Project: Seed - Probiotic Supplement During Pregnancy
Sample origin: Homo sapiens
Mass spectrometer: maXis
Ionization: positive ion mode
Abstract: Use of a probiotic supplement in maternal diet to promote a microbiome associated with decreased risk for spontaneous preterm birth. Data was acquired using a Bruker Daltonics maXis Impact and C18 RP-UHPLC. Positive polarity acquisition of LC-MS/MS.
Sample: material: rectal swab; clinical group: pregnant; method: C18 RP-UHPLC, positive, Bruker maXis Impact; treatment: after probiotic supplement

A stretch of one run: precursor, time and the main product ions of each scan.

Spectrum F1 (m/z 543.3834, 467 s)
{"moz": [117.0922, 175.1329, 221.1154, 313.1962, 337.1041, 371.2490, 429.2880, 447.2866, 505.3383, 507.3453, 541.3421, 541.3745, 541.4265], "abundance": [945, 757, 381, 390, 1000, 482, 564, 624, 527, 500, 431, 991, 495]}

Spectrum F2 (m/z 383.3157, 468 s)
{"moz": [111.0377, 127.0313, 129.0474, 363.3159, 381.3296, 383.3148], "abundance": [43, 34, 62, 29, 158, 1000]}

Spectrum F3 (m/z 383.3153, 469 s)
{"moz": [95.0076, 111.0371, 113.0177, 113.0342, 145.0432, 363.3220, 365.3080, 381.3315, 383.3145], "abundance": [27, 49, 22, 22, 22, 70, 24, 241, 1000]}

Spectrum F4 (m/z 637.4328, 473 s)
{"moz": [325.2010, 337.1057, 519.2661, 633.4587, 634.4619, 634.9085, 635.4187, 635.4599, 637.4337], "abundance": [39, 38, 21, 19, 285, 22, 107, 89, 1000]}

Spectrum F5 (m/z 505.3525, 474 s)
{"moz": [111.0418, 199.0918, 337.1677, 377.1901, 502.3425, 502.3834, 503.3383, 503.3870, 505.3528], "abundance": [13, 22, 17, 15, 25, 97, 34, 37, 1000]}

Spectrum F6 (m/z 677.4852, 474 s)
{"moz": [105.0357, 233.0742, 337.1061, 338.1085, 365.1365, 366.1392, 674.4373, 674.4976, 675.4630, 677.4850], "abundance": [18, 28, 158, 25, 222, 58, 27, 26, 120, 1000]}

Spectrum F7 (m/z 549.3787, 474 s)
{"moz": [337.1029, 421.2230, 546.4013, 547.3627, 549.3798], "abundance": [23, 12, 28, 79, 1000]}

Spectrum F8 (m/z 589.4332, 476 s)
{"moz": [81.0702, 157.1029, 177.1318, 317.1731, 393.3539, 394.3528, 395.2120, 411.3644, 412.3695, 443.3401, 558.0272, 586.2974, 587.3209, 587.4177, 589.4326], "abundance": [6, 6, 9, 8, 22, 8, 9, 119, 33, 6, 5, 6, 6, 17, 1000]}

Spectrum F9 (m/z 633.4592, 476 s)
{"moz": [129.0157, 149.0943, 191.1054, 335.2188, 337.1089, 630.4164, 631.3314, 631.4218, 633.4599], "abundance": [37, 29, 29, 32, 62, 38, 53, 597, 1000]}

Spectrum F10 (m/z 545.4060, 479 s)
{"moz": [191.1114, 233.0777, 337.1061, 445.2814, 485.3378, 543.3474, 543.3874, 545.4048], "abundance": [39, 34, 58, 36, 34, 35, 60, 1000]}

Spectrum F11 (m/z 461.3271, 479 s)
{"moz": [137.1311, 175.1123, 177.0906, 337.1056, 458.3575, 459.3105, 459.3594, 461.3261], "abundance": [41, 41, 48, 40, 866, 51, 197, 1000]}

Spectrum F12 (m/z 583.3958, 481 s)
{"moz": [351.1553, 365.1382, 580.3842, 581.2977, 581.4017, 583.3966], "abundance": [7, 15, 13, 14, 12, 1000]}

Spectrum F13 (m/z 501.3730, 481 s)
{"moz": [498.3661, 499.3804, 501.3662], "abundance": [35, 84, 1000]}

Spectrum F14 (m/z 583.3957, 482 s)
{"moz": [177.1271, 463.2130, 581.3860, 583.3951], "abundance": [8, 7, 12, 1000]}

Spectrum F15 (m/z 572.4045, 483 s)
{"moz": [81.0321, 117.0900, 175.1317, 233.1745, 261.1102, 289.1174, 313.2019, 331.2104, 337.1088, 371.2377, 389.2571, 447.2957, 448.2947, 505.3400, 506.3418, 563.3798, 569.4050, 570.4082], "abundance": [71, 125, 60, 56, 61, 54, 61, 95, 107, 56, 69, 107, 77, 162, 54, 58, 1000, 425]}

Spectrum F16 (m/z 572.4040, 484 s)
{"moz": [117.0898, 157.1043, 175.1340, 309.0590, 311.2919, 331.2100, 337.1022, 365.1387, 389.2521, 390.2608, 447.2932, 505.3394, 506.3440, 563.3848, 569.4062, 570.4086], "abundance": [57, 36, 74, 35, 48, 31, 78, 37, 93, 38, 80, 62, 41, 60, 1000, 532]}

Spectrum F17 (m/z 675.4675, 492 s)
{"moz": [243.1032, 337.1044, 365.1383, 366.1437, 450.2897, 672.3851, 672.4785, 672.9149, 672.9595, 673.4505, 673.4897, 675.4689], "abundance": [12, 56, 107, 22, 13, 12, 40, 19, 19, 47, 33, 1000]}

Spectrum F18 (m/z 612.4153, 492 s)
{"moz": [259.2017, 283.2683, 317.1739, 609.3438, 609.4139, 609.8442, 609.9056, 610.3472, 612.4155], "abundance": [16, 17, 45, 147, 32, 20, 19, 53, 1000]}

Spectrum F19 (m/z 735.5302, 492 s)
{"moz": [337.1066, 365.1329, 675.4789, 732.4952, 733.4949, 735.5278], "abundance": [29, 23, 27, 49, 48, 1000]}

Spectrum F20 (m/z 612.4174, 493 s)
{"moz": [167.0702, 195.0668, 269.1354, 275.0309, 283.2625, 284.2647, 315.0979, 317.1726, 333.1095, 389.1814, 487.1735, 561.2448, 609.3475, 609.4096, 609.4826, 609.8476, 610.3557, 612.4157], "abundance": [10, 15, 39, 25, 51, 13, 56, 18, 9, 9, 15, 22, 84, 26, 11, 10, 33, 1000]}

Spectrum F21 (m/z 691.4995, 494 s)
{"moz": [365.1356, 687.9229, 688.4888, 689.3646, 689.4580, 689.5257, 691.4999], "abundance": [13, 15, 20, 30, 30, 12, 1000]}

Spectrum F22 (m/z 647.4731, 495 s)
{"moz": [333.2090, 337.1065, 644.3937, 644.4507, 645.3329, 645.4465, 647.4720], "abundance": [12, 117, 15, 10, 11, 32, 1000]}

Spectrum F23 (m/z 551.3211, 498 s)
{"moz": [349.2002, 393.1917, 395.2094, 421.1851, 449.2520, 450.2557, 451.2695, 452.2785, 477.2472, 478.2497, 479.2504, 493.2463, 494.2414, 495.2589, 496.2597, 549.3060, 549.3809, 551.3210], "abundance": [5, 10, 6, 21, 101, 33, 57, 10, 107, 31, 7, 7, 7, 46, 10, 33, 6, 1000]}

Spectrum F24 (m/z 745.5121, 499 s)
{"moz": [742.4761, 743.4060, 743.4676, 745.5114], "abundance": [20, 22, 44, 1000]}

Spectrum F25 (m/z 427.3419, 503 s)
{"moz": [81.0680, 85.1025, 95.0865, 109.0655, 109.1018, 131.0869, 133.1024, 157.0993, 159.1194, 161.1349, 175.1489, 185.1348, 201.1668, 407.3318, 411.3703, 425.3403, 427.3408], "abundance": [80, 59, 57, 52, 91, 71, 57, 55, 81, 53, 51, 53, 59, 69, 115, 72, 1000]}

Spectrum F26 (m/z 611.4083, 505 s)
{"moz": [317.1726, 328.2349, 429.3722, 608.3397, 608.4338, 609.3388, 609.4200, 611.4069], "abundance": [32, 27, 69, 29, 36, 347, 53, 1000]}

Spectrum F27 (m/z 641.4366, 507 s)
{"moz": [171.1031, 227.1278, 305.1582, 325.1978, 337.1024, 449.2542, 638.8693, 639.4267, 639.4988, 641.4365], "abundance": [8, 16, 16, 11, 14, 7, 7, 23, 11, 1000]}

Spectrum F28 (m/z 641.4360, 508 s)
{"moz": [305.1609, 337.1004, 338.1114, 449.2521, 639.3224, 639.3756, 639.4405, 641.4362], "abundance": [6, 7, 7, 5, 7, 7, 13, 1000]}

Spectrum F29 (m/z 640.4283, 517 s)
{"moz": [89.0577, 337.1075, 590.8790, 637.4022, 638.3657, 638.4332, 638.4819, 638.8669, 640.4289], "abundance": [16, 21, 21, 30, 13, 23, 15, 13, 1000]}

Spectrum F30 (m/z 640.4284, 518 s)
{"moz": [317.1716, 337.1062, 590.3754, 590.8893, 637.3582, 637.4468, 638.0545, 638.3737, 638.4348, 640.4273], "abundance": [41, 24, 25, 29, 39, 31, 21, 25, 32, 1000]}

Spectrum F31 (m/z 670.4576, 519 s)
{"moz": [170.1183, 311.2964, 325.2050, 633.3907, 667.3937, 667.4501, 667.5002, 667.7574, 668.4718, 670.4561], "abundance": [11, 10, 11, 10, 25, 25, 14, 10, 18, 1000]}

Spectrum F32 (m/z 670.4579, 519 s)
{"moz": [385.2365, 667.0870, 667.3881, 667.4302, 667.5039, 668.3855, 668.4714, 668.5037, 670.4584], "abundance": [6, 9, 12, 17, 15, 8, 9, 11, 1000]}

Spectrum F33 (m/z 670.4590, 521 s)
{"moz": [667.0813, 667.4167, 667.4539, 667.7523, 670.4588], "abundance": [7, 11, 9, 6, 1000]}

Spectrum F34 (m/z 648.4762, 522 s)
{"moz": [87.0432, 99.0808, 108.0858, 115.0752, 117.0904, 157.1246, 175.1314, 278.9878, 337.1065, 338.1139, 595.3360, 645.3747, 645.4330, 645.4915, 645.8841, 646.4460, 646.4792, 648.4828], "abundance": [80, 55, 95, 178, 112, 58, 140, 79, 1000, 85, 46, 111, 149, 122, 44, 53, 61, 47]}

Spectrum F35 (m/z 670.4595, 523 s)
{"moz": [407.2060, 617.3051, 667.0839, 667.4171, 667.4971, 670.4586], "abundance": [73, 10, 11, 11, 9, 1000]}

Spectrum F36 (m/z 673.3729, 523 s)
{"moz": [407.2062, 670.4590, 670.9608, 671.4633, 673.3708], "abundance": [51, 1000, 804, 375, 89]}

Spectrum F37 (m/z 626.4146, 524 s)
{"moz": [414.9816, 456.9873, 476.9975, 477.9933, 478.9941, 540.0131, 541.0148, 542.0129, 559.0237, 585.4108, 603.4107, 603.9192, 622.0291, 623.0362, 623.3837, 624.0391, 626.4161], "abundance": [21, 27, 29, 35, 37, 31, 137, 34, 36, 22, 21, 25, 31, 1000, 23, 248, 239]}

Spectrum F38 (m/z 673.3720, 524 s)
{"moz": [407.2077, 669.9537, 670.4588, 670.9604, 671.4631, 673.3719], "abundance": [82, 35, 1000, 831, 358, 118]}

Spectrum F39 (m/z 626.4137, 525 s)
{"moz": [394.9702, 437.3463, 456.9901, 477.0016, 477.9928, 478.9939, 540.0064, 541.0078, 542.0167, 559.0233, 622.0276, 623.0343, 623.3829, 624.0381, 626.4118], "abundance": [23, 26, 27, 23, 21, 21, 24, 89, 28, 38, 24, 1000, 26, 281, 148]}

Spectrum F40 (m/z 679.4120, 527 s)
{"moz": [81.0685, 337.1053, 338.1089, 365.1363, 366.1402, 493.2192, 507.3269, 623.0687, 623.3531, 676.4836, 677.4044, 677.4604, 679.4058], "abundance": [34, 218, 37, 574, 82, 33, 38, 37, 49, 31, 43, 105, 1000]}

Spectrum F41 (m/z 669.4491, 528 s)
{"moz": [169.0083, 215.0172, 311.2908, 337.1068, 459.3357, 460.3271, 652.7418, 666.4442, 666.4940, 666.7461, 667.0849, 667.4156, 667.5173, 667.7557, 667.8958, 669.4494], "abundance": [10, 12, 13, 10, 16, 10, 10, 11, 26, 54, 108, 50, 51, 27, 11, 1000]}

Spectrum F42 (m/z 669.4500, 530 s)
{"moz": [169.0137, 387.2518, 666.4402, 666.4991, 666.7430, 667.0901, 667.4030, 667.4558, 667.5151, 667.7679, 669.4489], "abundance": [25, 21, 25, 50, 40, 47, 55, 41, 73, 21, 1000]}

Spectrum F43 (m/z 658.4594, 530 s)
{"moz": [115.0752, 305.1617, 329.1972, 369.2203, 387.2383, 445.2820, 505.3312, 521.3187, 637.3921, 637.7295, 655.4347, 655.9359, 656.4398, 656.9374], "abundance": [398, 84, 105, 68, 226, 192, 79, 66, 106, 104, 1000, 529, 488, 219]}

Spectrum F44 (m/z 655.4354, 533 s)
{"moz": [87.0433, 184.8891, 189.1155, 337.1028, 338.1116, 339.1118, 387.2348, 632.4382, 632.9335, 633.4313, 633.9482, 652.4895, 653.3899, 653.4521, 655.4333], "abundance": [19, 19, 16, 76, 78, 20, 17, 70, 47, 17, 17, 16, 17, 37, 1000]}

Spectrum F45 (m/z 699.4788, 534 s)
{"moz": [175.1332, 699.4786], "abundance": [5, 1000]}

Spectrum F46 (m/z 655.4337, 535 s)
{"moz": [337.1032, 338.1087, 339.1124, 603.4102, 631.4268, 632.4362, 632.9316, 633.4356, 652.4775, 653.4486, 655.4338], "abundance": [91, 181, 37, 27, 30, 92, 59, 23, 25, 30, 1000]}

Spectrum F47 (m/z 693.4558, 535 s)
{"moz": [186.1255, 331.2079, 447.2950, 448.2958, 505.3366, 563.3777, 633.1498, 658.9205, 679.4699, 690.4243, 690.5100, 691.3660, 691.4699, 693.4650], "abundance": [345, 240, 547, 358, 424, 275, 430, 294, 269, 294, 411, 247, 946, 1000]}

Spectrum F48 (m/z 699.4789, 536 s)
{"moz": [698.4705, 698.9744, 699.3100, 699.4780], "abundance": [46, 35, 5, 1000]}

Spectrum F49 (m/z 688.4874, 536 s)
{"moz": [115.0741, 117.0905, 175.1322, 233.1732, 255.1539, 313.1974, 331.2091, 371.2411, 389.2519, 390.2536, 447.2934, 448.2988, 505.3373, 506.3417, 563.3741, 564.3871, 621.4222, 679.4633], "abundance": [221, 891, 531, 385, 191, 312, 312, 184, 409, 183, 1000, 338, 645, 182, 288, 231, 433, 478]}

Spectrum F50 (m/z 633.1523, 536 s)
{"moz": [208.0315, 223.0594, 225.0532, 267.0023, 281.0538, 287.0088, 333.2141, 334.2064, 355.0663, 356.0671, 357.0684, 359.0620, 361.0231, 463.3516, 630.4586, 631.3930, 631.4536, 633.1508], "abundance": [16, 15, 12, 13, 15, 15, 12, 10, 18, 21, 27, 15, 12, 11, 16, 15, 36, 1000]}

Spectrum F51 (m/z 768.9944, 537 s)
{"moz": [133.0859, 184.0741, 337.1078, 573.3757, 735.5115, 765.4664, 765.5394, 767.4296, 768.9955], "abundance": [46, 32, 23, 16, 16, 17, 18, 20, 1000]}

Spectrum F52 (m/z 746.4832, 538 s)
{"moz": [133.0867, 157.1042, 260.2393, 261.2431, 337.1025, 743.4366, 743.5237, 744.0036, 746.4825], "abundance": [24, 14, 19, 15, 15, 20, 25, 16, 1000]}

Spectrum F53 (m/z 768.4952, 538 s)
{"moz": [337.1018, 599.4296, 765.4888, 765.5673, 766.5579, 768.4929], "abundance": [29, 12, 19, 16, 15, 1000]}

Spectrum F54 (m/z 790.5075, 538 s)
{"moz": [337.1035, 387.2517, 477.3506, 478.3562, 480.3707, 702.9687, 787.5521, 788.5555, 790.5080], "abundance": [30, 15, 65, 19, 17, 22, 32, 16, 1000]}

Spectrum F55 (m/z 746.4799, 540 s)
{"moz": [743.4374, 743.5026, 744.0064, 744.5084, 744.9453, 746.4803], "abundance": [10, 19, 13, 17, 11, 1000]}

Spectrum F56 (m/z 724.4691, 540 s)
{"moz": [184.1076, 326.2672, 353.1922, 406.2138, 599.4357, 600.4336, 621.3226, 622.3293, 667.3460, 699.4741, 721.3857, 721.5034, 724.4680], "abundance": [10, 11, 13, 13, 59, 22, 18, 11, 20, 11, 16, 13, 1000]}

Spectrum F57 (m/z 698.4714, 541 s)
{"moz": [401.2260, 695.5417, 695.7524, 696.4620, 698.4714], "abundance": [11, 11, 12, 18, 1000]}

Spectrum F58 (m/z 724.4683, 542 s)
{"moz": [176.1366, 593.3322, 594.3348, 599.4233, 600.4290, 621.3283, 622.3329, 667.3397, 721.4504, 722.4924, 724.4681], "abundance": [14, 67, 21, 43, 12, 81, 45, 14, 19, 32, 1000]}

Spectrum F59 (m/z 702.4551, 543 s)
{"moz": [117.0884, 133.0835, 157.1253, 175.1288, 239.0166, 337.1023, 365.1395, 698.4615, 698.9749, 699.4781, 699.9771, 700.4801, 702.4530], "abundance": [16, 17, 15, 12, 17, 17, 20, 17, 218, 398, 234, 79, 1000]}

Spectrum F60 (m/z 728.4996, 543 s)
{"moz": [233.1761, 485.7618, 599.4273, 600.4275, 724.8859, 724.9715, 725.1614, 725.4810, 725.8326, 725.9689, 726.1688, 726.4118, 726.4988, 726.8268, 726.9889, 728.4998], "abundance": [7, 7, 17, 13, 9, 152, 8, 152, 92, 52, 53, 6, 38, 9, 10, 1000]}

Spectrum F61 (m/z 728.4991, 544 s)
{"moz": [599.4338, 600.4320, 702.4516, 724.9662, 725.4927, 725.8329, 725.9793, 726.1643, 726.5037, 726.8294, 728.4996], "abundance": [11, 6, 7, 89, 73, 72, 34, 46, 22, 9, 1000]}

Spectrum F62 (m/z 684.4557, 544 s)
{"moz": [249.0049, 295.0085, 337.1064, 617.8694, 661.4504, 661.9543, 680.4470, 680.9444, 681.4445, 681.9474, 682.4437, 682.9538, 684.4553], "abundance": [13, 57, 12, 13, 32, 45, 20, 303, 220, 87, 23, 11, 1000]}

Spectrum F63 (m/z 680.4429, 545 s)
{"moz": [87.0444, 221.1353, 277.0770, 337.1033, 338.1098, 365.1366, 366.1365, 419.2144, 661.4432, 661.9543, 676.5157, 676.9538, 677.3908, 677.4492, 677.4888, 677.9748, 678.4147, 680.4417], "abundance": [19, 14, 15, 116, 44, 235, 60, 15, 33, 40, 14, 16, 18, 35, 31, 13, 18, 1000]}

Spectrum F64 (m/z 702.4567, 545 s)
{"moz": [87.0430, 101.0956, 108.0861, 117.0908, 157.1194, 175.1308, 365.1347, 698.9766, 699.4790, 699.9804, 700.4810, 702.4558], "abundance": [26, 17, 34, 31, 22, 30, 33, 68, 226, 148, 62, 1000]}

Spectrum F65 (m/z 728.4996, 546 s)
{"moz": [724.9708, 725.4916, 725.8300, 726.1647, 726.4994, 728.4993], "abundance": [15, 28, 30, 14, 11, 1000]}

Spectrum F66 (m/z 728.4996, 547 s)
{"moz": [337.1054, 338.1075, 725.4953, 725.8326, 726.1658, 726.5068, 728.4998], "abundance": [32, 7, 20, 23, 19, 8, 1000]}

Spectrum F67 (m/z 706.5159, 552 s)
{"moz": [108.0842, 115.0747, 117.0926, 137.1039, 157.1225, 175.1328, 233.1710, 287.0298, 365.1353, 366.1423, 579.2801, 597.2863, 651.3408, 653.3538, 654.3609, 703.4420, 703.5169, 704.5280], "abundance": [856, 339, 736, 180, 240, 358, 320, 203, 1000, 228, 630, 184, 203, 983, 305, 211, 240, 201]}

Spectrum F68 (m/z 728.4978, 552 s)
{"moz": [173.0932, 337.1053, 338.1092, 568.4923, 599.4318, 669.3398, 725.4009, 725.4998, 725.8325, 726.1666, 726.4131, 726.4981, 726.8362, 726.9888, 728.4981], "abundance": [6, 18, 8, 14, 15, 7, 30, 134, 165, 124, 6, 54, 24, 14, 1000]}

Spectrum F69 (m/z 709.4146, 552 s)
{"moz": [87.0450, 108.0863, 115.0734, 117.0878, 175.1339, 233.1737, 365.1364, 579.2864, 635.3325, 653.3540, 705.9625, 706.1417, 706.4673, 706.9653, 707.1711, 707.3998, 707.4728, 709.4168], "abundance": [51, 47, 44, 52, 83, 76, 196, 49, 40, 72, 46, 40, 385, 236, 47, 260, 558, 1000]}

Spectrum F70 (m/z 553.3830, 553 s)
{"moz": [123.1169, 550.6307, 551.6348, 553.3832], "abundance": [34, 558, 280, 1000]}

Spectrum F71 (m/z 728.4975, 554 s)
{"moz": [138.0898, 184.8903, 337.1028, 338.1074, 365.1360, 568.4883, 599.4287, 725.4332, 725.4985, 725.7477, 725.8319, 725.9762, 726.1666, 726.2752, 726.5010, 726.8324, 726.9799, 728.4987], "abundance": [18, 15, 49, 21, 16, 30, 19, 30, 472, 14, 511, 16, 304, 14, 165, 72, 81, 1000]}

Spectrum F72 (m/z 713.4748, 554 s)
{"moz": [108.0853, 115.0747, 175.1327, 186.1245, 313.2010, 329.2018, 389.2491, 429.2901, 445.2775, 447.2915, 496.3290, 505.3396, 599.4326, 690.4706, 690.9678, 691.4822, 709.9650, 713.4757], "abundance": [36, 49, 40, 23, 27, 18, 28, 17, 21, 35, 23, 16, 42, 40, 49, 38, 44, 1000]}

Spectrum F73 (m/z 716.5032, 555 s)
{"moz": [115.0745, 117.0900, 157.1019, 380.2491, 387.2406, 389.2508, 409.2653, 445.2748, 447.2886, 467.8130, 554.3727, 599.4314, 690.4742, 690.9757, 713.4760, 713.9777, 714.4788, 714.9810], "abundance": [48, 22, 22, 23, 26, 26, 24, 26, 31, 36, 28, 58, 47, 37, 1000, 801, 433, 134]}

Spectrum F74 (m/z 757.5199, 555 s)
{"moz": [227.1282, 457.3069, 754.4742, 755.5160, 755.5616, 757.5207], "abundance": [10, 6, 5, 8, 11, 1000]}
